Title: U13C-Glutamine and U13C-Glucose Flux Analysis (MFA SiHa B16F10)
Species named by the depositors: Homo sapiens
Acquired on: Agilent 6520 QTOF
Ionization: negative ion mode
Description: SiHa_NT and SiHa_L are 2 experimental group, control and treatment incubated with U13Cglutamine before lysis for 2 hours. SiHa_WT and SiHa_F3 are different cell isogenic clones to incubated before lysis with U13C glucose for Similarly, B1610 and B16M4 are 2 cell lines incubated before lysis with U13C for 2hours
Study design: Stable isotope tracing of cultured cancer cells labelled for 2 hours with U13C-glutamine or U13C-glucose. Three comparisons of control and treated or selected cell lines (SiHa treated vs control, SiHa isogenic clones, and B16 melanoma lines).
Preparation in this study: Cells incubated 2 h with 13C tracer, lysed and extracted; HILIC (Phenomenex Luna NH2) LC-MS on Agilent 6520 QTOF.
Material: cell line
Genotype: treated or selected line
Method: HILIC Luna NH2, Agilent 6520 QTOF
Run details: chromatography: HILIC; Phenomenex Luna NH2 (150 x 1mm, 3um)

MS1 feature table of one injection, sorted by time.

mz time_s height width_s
258.926 778 1.2e3 17
441.132 779 1.3e3 65
275.106 779 1.3e3 30
352.861 779 1.2e3 40
462.905 779 1.1e3 13
358.889 780 2.0e3 36
556.797 780 1.1e3 32
540.832 780 1.1e3 18
336.905 782 2.0e3 5
594.786 782 1.5e3 24
368.891 782 1.1e3 22
304.932 784 1.3e3 35
235.181 784 1.2e3 20
488.827 784 1.1e3 7
164.976 785 2.1e3 43
230.925 785 1.6e3 12
391.288 785 1.4e3 30
310.932 787 2.7e3 54
336.961 787 2.0e3 17
440.943 787 1.8e3 15
233.046 787 1.2e3 9
178.982 788 1.4e3 99
368.885 789 1.5e3 13
336.907 790 2.2e3 38
355.041 791 2.8e3 19
358.053 791 1.2e3 14
377.019 791 1.1e3 10
322.887 792 1.3e3 87
824.722 792 1.1e3 36
512.833 793 1.4e3 52
437.045 793 1.1e3 7
415.061 794 2.4e3 21
434.857 795 1.9e3 51
344.869 795 1.2e3 34
352.861 796 1.3e3 26
437.039 796 1.2e3 19
428.849 797 1.6e3 32
180.954 797 1.6e3 62
377.025 797 1.3e3 15
350.870 797 1.3e3 36
314.936 797 1.2e3 7
612.795 798 1.5e3 33
157.124 798 1.3e3 83
440.870 799 2.2e3 22
233.048 799 1.8e3 22
456.837 799 1.3e3 44
434.942 799 1.3e3 10
222.928 800 1.9e3 95
534.813 800 1.3e3 41
540.824 800 1.3e3 22
198.912 801 1.1e3 26
345.014 802 2.7e3 14
506.832 802 1.5e3 34
594.781 802 1.2e3 22
247.043 804 2.0e3 18
328.892 804 1.5e3 36
275.106 805 1.7e3 26
180.955 805 1.6e3 6
174.956 806 2.7e3 89
185.091 806 2.1e3 64
257.045 807 1.6e3 73
705.994 807 1.2e3 39
345.080 807 1.1e3 12
357.027 808 2.4e3 59
305.029 808 1.7e3 8
227.101 809 3.7e3 38
263.070 809 2.2e3 39
285.098 809 2.0e3 132
462.990 809 1.6e3 61
358.940 809 1.5e3 10
157.021 809 1.2e3 16
135.041 810 1.9e3 17
162.963 810 1.7e3 48
259.980 810 1.1e3 13
255.024 810 1.1e3 10
238.955 810 1.1e3 10
267.093 811 1.4e3 30
397.019 812 1.8e3 54
291.058 813 2.5e3 24
154.012 813 2.0e3 18
134.037 813 1.9e3 12
379.957 814 3.3e3 22
485.920 814 2.1e3 20
315.991 814 2.0e3 20
286.978 814 1.7e3 13
156.018 814 1.2e3 13
202.054 814 1.1e3 46
151.063 815 3.4e3 17
276.000 815 3.1e3 19
250.034 815 2.3e3 19
285.999 815 2.0e3 17
331.268 815 1.4e3 39
288.003 815 1.4e3 9
228.050 815 1.1e3 15
363.052 815 1.1e3 11
276.943 816 2.6e3 51
274.998 816 1.7e3 15
487.927 816 1.3e3 21
171.038 817 3.6e3 19
208.021 817 3.6e3 19
313.990 817 3.2e3 11
419.949 817 2.5e3 22
173.040 817 2.1e3 14
277.001 817 1.8e3 32
255.233 817 1.7e3 78
359.044 817 1.5e3 13
421.952 817 1.4e3 12
172.042 818 3.4e3 18
381.965 818 2.2e3 20
130.043 818 2.1e3 19
317.090 818 1.7e3 15
361.050 818 1.6e3 10
339.069 818 1.6e3 9
233.051 818 1.4e3 9
319.092 818 1.2e3 8
134.040 818 1.2e3 9
173.104 819 2.2e3 11
210.026 819 2.2e3 22
208.069 819 2.0e3 39
315.084 819 1.6e3 11
252.040 819 1.5e3 17
382.968 819 1.4e3 30
421.957 819 1.3e3 21
211.033 819 1.3e3 9
337.062 819 1.2e3 31
251.063 820 1.8e3 55
291.099 821 1.5e3 10
263.008 821 1.3e3 34
380.963 821 1.1e3 17
258.983 822 1.4e3 14
167.080 826 2.3e3 67
285.048 826 1.8e3 24
271.097 827 1.7e3 10
291.096 828 1.6e3 19
286.973 828 1.2e3 14
644.038 830 1.2e3 19
267.096 830 1.1e3 17
728.048 831 2.0e3 20
146.101 831 1.9e3 16
274.056 831 1.2e3 4
350.870 831 1.1e3 58
258.921 833 1.5e3 13
542.060 833 1.3e3 21
134.047 833 1.1e3 17
684.084 834 3.1e3 23
291.056 834 2.1e3 37
270.936 835 2.5e3 26
667.118 836 3.8e3 23
247.048 836 2.3e3 20
230.928 836 2.3e3 78
584.017 836 1.6e3 24
750.030 836 1.5e3 22
729.085 836 1.3e3 20
502.983 836 1.2e3 21
706.057 837 2.5e3 25
689.099 837 1.6e3 21
746.059 837 1.4e3 19
685.087 837 1.1e3 22
724.076 839 2.4e3 20
289.065 839 1.8e3 39
256.915 839 1.5e3 24
180.954 839 1.1e3 21
541.057 840 2.7e3 23
158.950 840 1.7e3 31
310.911 840 1.2e3 11
177.040 841 2.3e3 6
440.862 841 1.5e3 31
202.055 841 1.4e3 75
253.023 842 2.1e3 25
263.071 842 1.7e3 8
336.905 843 1.2e3 7
174.060 844 2.0e3 155
198.912 844 1.8e3 68
271.097 844 1.7e3 9
440.865 844 1.2e3 21
473.287 844 1.1e3 25
216.922 846 2.3e3 112
285.049 846 1.9e3 161
177.984 846 1.2e3 47
164.966 847 2.2e3 30
336.901 848 1.5e3 13
256.915 848 1.3e3 17
244.908 848 1.2e3 40
140.941 848 1.1e3 40
257.049 849 1.1e3 22
261.128 849 1.1e3 55
255.023 850 1.7e3 19
291.101 850 1.5e3 30
162.961 852 2.0e3 51
271.100 852 1.8e3 52
196.938 852 1.2e3 33
432.262 852 1.1e3 26
249.039 852 1.1e3 12
98.954 853 3.6e3 152
314.924 853 1.2e3 32
176.930 856 3.1e3 118
181.008 856 1.5e3 12
211.081 856 1.2e3 15
124.965 857 1.8e3 49
220.067 859 1.3e3 36
138.944 860 3.7e3 84
254.908 860 2.3e3 53
258.923 860 2.0e3 56
177.042 860 1.8e3 14
198.915 862 1.8e3 8
134.974 863 3.5e3 100
255.026 864 1.7e3 24
238.904 864 1.2e3 97
192.070 865 1.7e3 128
146.033 865 1.5e3 25
164.970 866 1.8e3 8
263.008 866 1.5e3 21
158.951 867 1.4e3 57
253.022 871 2.4e3 35
167.083 871 1.1e3 12
247.050 872 2.8e3 92
150.933 874 1.2e3 7
218.914 875 1.3e3 28
441.132 875 1.2e3 31
78.961 876 2.2e3 24
274.901 876 1.2e3 11
399.989 876 1.2e3 21
244.056 877 3.0e3 9
95.963 877 1.1e3 22
255.023 880 1.4e3 18
178.978 881 1.4e3 21
167.037 881 1.1e3 18
475.302 881 1.1e3 31
222.933 881 1.1e3 21
356.024 882 1.8e3 18
1001.919 882 1.3e3 32
253.024 884 2.4e3 8
441.137 884 1.1e3 31
270.930 884 1.1e3 18
288.917 885 1.2e3 12
146.033 887 1.5e3 21
432.264 887 1.3e3 46
291.101 887 1.2e3 21
164.970 887 1.2e3 11
255.234 888 1.5e3 97
146.030 888 1.3e3 19
447.276 888 1.1e3 52
234.926 890 2.3e3 32
193.056 890 1.5e3 77
173.110 890 1.1e3 24
416.269 891 1.7e3 137
473.287 892 1.2e3 40
275.107 893 2.1e3 121
255.027 893 1.4e3 23
233.049 894 3.0e3 53
232.065 894 1.3e3 41
208.072 897 1.5e3 32
325.025 898 1.5e3 34
204.915 899 3.5e3 32
310.900 899 2.4e3 36
193.058 899 1.4e3 14
210.919 900 1.7e3 24
405.160 902 1.6e3 41
318.150 902 1.2e3 87
157.124 902 1.1e3 64
432.265 903 1.3e3 8
433.290 903 1.1e3 40
271.098 904 1.7e3 14
249.042 904 1.4e3 13
196.994 905 2.3e3 41
289.066 905 2.1e3 35
473.288 905 1.3e3 25
239.017 905 1.2e3 14
233.926 906 2.5e3 64
214.916 906 1.5e3 18
325.029 906 1.2e3 13
304.060 909 1.7e3 8
394.004 909 1.5e3 28
193.056 909 1.4e3 12
314.027 910 2.0e3 29
288.912 910 1.3e3 50
432.257 910 1.1e3 9
154.030 911 1.2e3 9
234.925 912 2.4e3 16
442.116 913 2.5e3 19
128.037 914 3.7e3 21
145.062 915 1.4e3 13
155.082 915 1.3e3 6
228.101 916 2.8e3 20
431.230 916 2.4e3 20
260.091 916 2.4e3 20
343.215 916 1.5e3 20
409.980 916 1.5e3 29
242.084 916 1.4e3 13
410.053 916 1.3e3 28
238.083 916 1.2e3 24
146.036 916 1.2e3 12
394.008 917 1.5e3 11
197.058 917 1.3e3 20
179.047 917 1.3e3 21
717.061 917 1.2e3 20
154.033 917 1.1e3 7
288.066 918 3.7e3 21
273.092 918 2.8e3 9
695.080 918 2.7e3 18
673.099 918 2.5e3 18
211.079 918 1.3e3 38
181.061 918 1.1e3 18
288.069 919 3.7e3 23
177.036 919 3.3e3 45
641.210 919 2.2e3 17
651.116 919 2.2e3 16
289.065 919 1.7e3 8
167.045 919 1.2e3 10
387.998 920 3.3e3 28
254.078 920 3.1e3 19
160.008 920 2.5e3 15
274.091 920 2.4e3 23
701.089 920 1.8e3 16
304.059 920 1.7e3 14
210.089 920 1.4e3 24
208.070 920 1.3e3 7
524.007 920 1.1e3 25
318.078 922 2.3e3 22
199.971 922 1.2e3 14
335.903 922 1.1e3 31
283.266 923 1.4e3 117
249.035 923 1.3e3 18
352.046 924 2.3e3 29
155.077 924 1.1e3 9
345.035 925 1.8e3 10
368.016 925 1.3e3 23
192.905 925 1.3e3 35
447.273 925 1.1e3 46
176.933 927 2.4e3 8
660.134 927 1.9e3 16
548.146 927 1.2e3 23
210.918 928 2.3e3 11
286.913 928 2.3e3 57
243.099 928 1.2e3 20
192.066 929 1.7e3 20
195.036 929 1.4e3 33
137.938 929 1.3e3 56
294.896 930 1.6e3 32
682.114 930 1.5e3 22
529.171 930 1.5e3 16
243.102 930 1.3e3 10
391.007 931 3.3e3 18
270.882 931 1.5e3 53
195.042 932 1.5e3 9
415.028 933 1.6e3 15
663.166 933 1.3e3 13
325.025 933 1.1e3 6
345.063 933 1.1e3 6
310.901 934 2.9e3 33
196.994 934 1.9e3 21
351.093 935 2.7e3 15
157.077 935 2.3e3 5
604.993 935 2.0e3 15
193.055 935 1.5e3 10
186.975 935 1.3e3 55
217.100 935 1.3e3 10
329.076 936 3.5e3 4
605.996 936 1.3e3 24
245.115 937 3.3e3 20
204.914 937 2.6e3 32
234.923 937 2.5e3 41
389.066 937 2.2e3 6
192.903 937 2.0e3 14
254.906 937 2.0e3 77
377.051 937 1.7e3 12
662.158 937 1.6e3 10
208.071 937 1.4e3 35
157.079 939 3.6e3 13
311.089 939 2.9e3 12
157.120 939 1.6e3 19
265.146 939 1.3e3 10
662.150 939 1.3e3 15
146.032 939 1.2e3 12
255.237 939 1.1e3 5
409.048 939 1.1e3 10
230.137 940 2.4e3 10
228.123 940 1.6e3 8
605.008 940 1.6e3 5
395.068 940 1.5e3 13
267.099 941 2.7e3 5
389.076 941 1.7e3 12
239.061 942 3.7e3 16
210.917 942 2.7e3 15
208.936 942 1.7e3 48
253.073 942 1.2e3 15
132.937 943 2.0e3 59
177.033 943 1.7e3 16
217.096 943 1.5e3 8
265.079 943 1.3e3 24
356.074 944 3.7e3 7
585.034 944 2.9e3 16
273.124 944 2.0e3 10
450.173 944 1.7e3 12
310.099 944 1.6e3 11
455.111 944 1.4e3 25
211.077 944 1.3e3 13
145.062 944 1.2e3 13
667.190 945 3.3e3 12
566.110 945 3.2e3 14
